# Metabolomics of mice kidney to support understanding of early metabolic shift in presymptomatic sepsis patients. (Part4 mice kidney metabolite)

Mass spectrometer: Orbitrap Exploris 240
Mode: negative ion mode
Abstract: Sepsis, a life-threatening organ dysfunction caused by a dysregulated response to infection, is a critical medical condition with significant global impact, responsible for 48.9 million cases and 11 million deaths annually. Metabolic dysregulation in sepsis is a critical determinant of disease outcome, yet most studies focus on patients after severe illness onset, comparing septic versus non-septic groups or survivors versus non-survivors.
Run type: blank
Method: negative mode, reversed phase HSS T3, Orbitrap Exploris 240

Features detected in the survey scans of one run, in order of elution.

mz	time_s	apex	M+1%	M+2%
310.842	616	3.4e4	-	-
141.936	616	3.3e4	-	-
251.914	616	3.2e4	-	-
126.905	616	2.8e4	-	-
245.856	616	2.3e4	-	-
167.924	616	2.1e4	-	-
312.172	617	5.1e4	-	-
176.949	617	4.9e4	-	-
525.772	617	2.5e4	-	-
142.925	617	2.4e4	-	-
287.835	618	2.2e4	-	-
330.899	618	4.4e4	-	-
219.845	618	3.6e4	-	-
292.869	618	3.5e4	-	-
530.805	618	3.3e4	-	-
218.860	618	2.5e4	-	-
297.827	619	4.0e4	-	-
622.706	619	2.8e4	-	-
236.920	619	2.4e4	-	-
398.140	620	5.2e4	-	-
293.179	620	2.7e4	-	-
319.890	620	2.2e4	-	-
676.797	620	4.7e4	-	-
622.761	620	3.6e4	-	-
644.851	620	3.5e4	-	-
679.705	620	3.4e4	-	-
117.913	620	3.1e4	-	-
349.859	621	3.1e4	-	-
146.884	621	3.0e4	-	-
325.833	621	2.7e4	-	-
210.916	621	4.0e4	-	-
220.814	621	3.7e4	-	-
203.074	621	3.4e4	-	-
524.775	621	3.2e4	-	-
98.907	621	3.2e4	-	-
294.880	621	3.0e4	-	-
188.888	621	2.9e4	-	-
306.924	622	3.3e4	-	-
248.922	622	2.4e4	-	-
162.934	623	4.9e4	-	-
